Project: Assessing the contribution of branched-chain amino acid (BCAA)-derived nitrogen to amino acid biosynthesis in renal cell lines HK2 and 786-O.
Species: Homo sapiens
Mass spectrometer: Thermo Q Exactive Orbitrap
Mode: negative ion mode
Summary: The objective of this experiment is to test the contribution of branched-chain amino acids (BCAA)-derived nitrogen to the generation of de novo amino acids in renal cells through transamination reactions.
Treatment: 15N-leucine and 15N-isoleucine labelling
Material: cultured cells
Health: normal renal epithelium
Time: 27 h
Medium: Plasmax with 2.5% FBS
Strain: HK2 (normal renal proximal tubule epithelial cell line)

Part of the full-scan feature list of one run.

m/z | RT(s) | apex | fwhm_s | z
87.008 | 428 | 2.4e5 | 34 | -
195.975 | 428 | 2.1e5 | 21 | -
142.972 | 428 | 2.1e5 | 20 | -
130.051 | 428 | 1.7e5 | 43 | -
196.065 | 428 | 1.6e5 | 52 | -
96.960 | 428 | 1.3e5 | 27 | -
197.972 | 428 | 1.2e5 | 13 | -
76.970 | 428 | 1.2e5 | 15 | -
87.972 | 428 | 1.1e5 | 15 | -
89.969 | 428 | 8.3e4 | 21 | -
288.876 | 428 | 6.2e4 | 10 | -
303.979 | 428 | 6.2e4 | 18 | -
193.978 | 429 | 1.4e5 | 23 | -
96.979 | 429 | 9.7e4 | 14 | -
248.978 | 429 | 8.8e4 | 9 | -
112.999 | 429 | 7.6e4 | 19 | -
118.899 | 429 | 7.1e4 | 28 | -
301.982 | 429 | 6.7e4 | 14 | -
112.985 | 431 | 3.2e5 | 35 | -
145.050 | 431 | 1.3e5 | 28 | -
286.879 | 431 | 6.1e4 | 44 | -
144.991 | 431 | 6.1e4 | 11 | -
117.019 | 432 | 7.3e5 | 17 | 1
132.946 | 432 | 3.2e5 | 9 | -
88.004 | 433 | 2.7e5 | 25 | -
116.035 | 433 | 2.2e5 | 28 | -
132.886 | 433 | 1.8e5 | 8 | -
131.035 | 433 | 1.7e5 | 30 | -
142.050 | 433 | 1.5e5 | 42 | -
102.019 | 433 | 1.2e5 | 20 | -
393.156 | 433 | 8.3e4 | 10 | -
357.179 | 433 | 5.8e4 | 6 | -
96.922 | 434 | 9.4e5 | 39 | -
216.043 | 434 | 4.6e5 | 10 | -
232.051 | 434 | 2.9e5 | 17 | -
254.033 | 434 | 2.8e5 | 10 | -
256.030 | 434 | 2.2e5 | 9 | -
218.040 | 434 | 2.0e5 | 8 | -
234.048 | 434 | 2.0e5 | 17 | -
98.974 | 434 | 1.7e5 | 10 | -
371.947 | 434 | 1.6e5 | 13 | -
99.970 | 434 | 1.1e5 | 73 | -
204.040 | 434 | 1.0e5 | 13 | -
168.077 | 434 | 8.7e4 | 6 | -
205.074 | 434 | 8.1e4 | 6 | -
212.839 | 434 | 7.5e4 | 10 | -
226.108 | 434 | 7.0e4 | 14 | -
395.152 | 434 | 6.9e4 | 8 | -
376.117 | 434 | 5.9e4 | 9 | -
391.025 | 436 | 6.7e5 | 5 | -
193.013 | 436 | 4.5e5 | 8 | -
469.002 | 436 | 2.7e5 | 6 | -
114.031 | 436 | 2.2e5 | 8 | -
238.025 | 436 | 2.1e5 | 13 | -
390.029 | 436 | 1.6e5 | 5 | -
195.010 | 436 | 1.5e5 | 8 | -
392.022 | 436 | 1.3e5 | 5 | -
269.058 | 436 | 1.3e5 | 4 | -
391.885 | 436 | 1.3e5 | 6 | -
125.097 | 436 | 1.3e5 | 112 | -
360.010 | 436 | 1.0e5 | 8 | -
306.076 | 436 | 9.9e4 | 13 | -
313.048 | 436 | 9.7e4 | 5 | -
369.949 | 436 | 9.5e4 | 13 | -
295.052 | 436 | 9.2e4 | 5 | -
377.147 | 436 | 9.2e4 | 5 | -
136.877 | 436 | 8.5e4 | 8 | -
438.983 | 436 | 8.1e4 | 6 | -
431.902 | 436 | 7.8e4 | 8 | -
240.022 | 436 | 7.7e4 | 9 | -
345.010 | 436 | 6.9e4 | 8 | -
320.006 | 436 | 6.5e4 | 5 | -
389.889 | 436 | 6.5e4 | 6 | -
399.129 | 436 | 6.4e4 | 8 | -
427.908 | 436 | 5.8e4 | 11 | -
547.818 | 436 | 5.6e4 | 5 | -
112.017 | 437 | 8.2e5 | 10 | -
364.888 | 437 | 7.6e5 | 9 | 1
212.928 | 437 | 7.0e5 | 9 | -
188.092 | 437 | 6.5e5 | 9 | 1
243.061 | 437 | 6.3e5 | 10 | -
130.957 | 437 | 5.4e5 | 5 | -
233.923 | 437 | 4.1e5 | 13 | -
361.006 | 437 | 3.5e5 | 8 | -
290.905 | 437 | 2.5e5 | 10 | -
174.954 | 437 | 1.5e5 | 10 | -
244.059 | 437 | 1.2e5 | 12 | -
139.984 | 437 | 1.1e5 | 10 | -
163.024 | 437 | 1.1e5 | 12 | -
442.866 | 437 | 1.0e5 | 9 | -
177.033 | 437 | 7.9e4 | 6 | -
187.097 | 437 | 7.9e4 | 28 | -
153.018 | 437 | 7.5e4 | 5 | -
99.008 | 437 | 6.8e4 | 39 | -
191.019 | 437 | 6.2e4 | 12 | -
316.980 | 437 | 6.0e4 | 9 | -
158.082 | 437 | 5.6e4 | 10 | -
162.040 | 438 | 9.6e5 | 9 | 1
273.100 | 438 | 6.8e5 | 10 | 1
146.045 | 438 | 5.2e5 | 5 | -
128.035 | 438 | 4.8e5 | 13 | -
100.985 | 438 | 4.3e5 | 6 | -
238.127 | 438 | 4.1e5 | 14 | 1
270.898 | 438 | 3.4e5 | 15 | -
160.841 | 438 | 2.5e5 | 5 | -
162.839 | 438 | 2.5e5 | 6 | -
119.947 | 438 | 2.4e5 | 6 | -
197.807 | 438 | 2.3e5 | 24 | -
346.878 | 438 | 2.2e5 | 23 | -
195.810 | 438 | 1.6e5 | 28 | -
137.891 | 438 | 1.5e5 | 19 | -
256.059 | 438 | 1.4e5 | 6 | -
328.168 | 438 | 1.4e5 | 10 | -
429.905 | 438 | 1.3e5 | 10 | -
242.103 | 438 | 1.3e5 | 12 | -
162.842 | 438 | 1.2e5 | 5 | -
118.951 | 438 | 1.1e5 | 28 | -
294.178 | 438 | 1.1e5 | 13 | -
132.030 | 438 | 1.0e5 | 13 | -
199.804 | 438 | 9.3e4 | 22 | -
157.050 | 438 | 8.9e4 | 64 | -
348.875 | 438 | 8.7e4 | 29 | -
373.943 | 438 | 7.6e4 | 10 | -
268.901 | 440 | 6.4e5 | 18 | -
101.024 | 440 | 5.3e5 | 10 | -
329.152 | 440 | 3.2e5 | 10 | 1
181.069 | 440 | 2.5e5 | 15 | -
78.919 | 440 | 1.0e5 | 38 | -
76.959 | 440 | 8.8e4 | 17 | -
108.937 | 440 | 8.4e4 | 8 | -
284.267 | 440 | 7.8e4 | 26 | -
173.081 | 440 | 7.5e4 | 19 | -
199.133 | 440 | 6.7e4 | 27 | -
115.059 | 440 | 5.9e4 | 18 | -
487.863 | 440 | 5.8e4 | 10 | -
132.954 | 441 | 3.9e5 | 9 | -
82.954 | 441 | 2.2e5 | 12 | -
161.045 | 441 | 1.1e5 | 14 | -
417.179 | 441 | 9.4e4 | 13 | -
215.092 | 441 | 7.6e4 | 10 | -
191.055 | 441 | 6.8e4 | 8 | -
223.101 | 441 | 6.7e4 | 13 | -
136.891 | 442 | 9.7e5 | 24 | -
115.040 | 442 | 2.9e5 | 75 | -
117.055 | 442 | 1.1e5 | 200 | -
171.102 | 442 | 1.1e5 | 191 | -
269.900 | 442 | 1.0e5 | 18 | -
172.842 | 442 | 9.7e4 | 9 | -
256.236 | 442 | 9.4e4 | 97 | -
189.076 | 442 | 9.2e4 | 10 | -
219.163 | 442 | 8.2e4 | 21 | -
174.839 | 442 | 8.1e4 | 8 | -
101.024 | 444 | 5.8e5 | 14 | -
103.999 | 444 | 5.5e5 | 24 | -
129.055 | 444 | 2.5e5 | 276 | -
90.971 | 444 | 2.2e5 | 9 | -
154.037 | 444 | 2.2e5 | 95 | -
122.033 | 444 | 8.6e4 | 105 | -
153.868 | 444 | 8.1e4 | 12 | -
127.026 | 444 | 6.1e4 | 14 | -
222.098 | 445 | 7.1e5 | 18 | -
129.092 | 445 | 6.4e5 | 22 | -
85.029 | 445 | 2.9e5 | 33 | -
95.980 | 445 | 2.7e5 | 21 | -
174.828 | 445 | 1.3e5 | 27 | -
147.029 | 445 | 7.9e4 | 14 | -
131.084 | 445 | 7.4e4 | 27 | -
180.989 | 445 | 6.3e4 | 4 | -
76.970 | 446 | 1.8e5 | 13 | -
160.097 | 446 | 8.0e4 | 17 | -
202.048 | 446 | 6.5e4 | 12 | -
170.833 | 447 | 5.8e5 | 31 | -
172.829 | 447 | 3.4e5 | 24 | -
248.973 | 447 | 2.7e5 | 137 | -
185.081 | 447 | 1.0e5 | 123 | -
130.087 | 447 | 1.0e5 | 81 | -
173.828 | 449 | 6.9e5 | 19 | -
168.836 | 449 | 4.0e5 | 28 | -
124.121 | 449 | 3.1e5 | 71 | -
252.883 | 450 | 1.5e5 | 89 | -
103.076 | 450 | 5.8e4 | 12 | -
202.997 | 451 | 7.1e4 | 21 | -
226.976 | 451 | 6.9e4 | 17 | -
125.900 | 453 | 2.8e5 | 17 | -
165.005 | 453 | 2.2e5 | 28 | -
168.018 | 453 | 1.9e5 | 20 | -
219.164 | 453 | 8.7e4 | 46 | -
175.825 | 453 | 6.7e4 | 19 | -
139.026 | 454 | 1.0e5 | 18 | -
301.071 | 454 | 6.3e4 | 88 | -
335.049 | 455 | 9.0e5 | 17 | 1
129.092 | 455 | 6.8e5 | 13 | -
224.979 | 455 | 2.2e5 | 15 | -
145.123 | 455 | 2.1e5 | 42 | -
357.031 | 455 | 9.8e4 | 13 | -
182.031 | 456 | 9.4e5 | 19 | 1
76.970 | 456 | 2.0e5 | 12 | -
189.002 | 456 | 1.7e5 | 20 | -
167.028 | 456 | 9.0e4 | 18 | -
220.992 | 456 | 6.8e4 | 14 | -
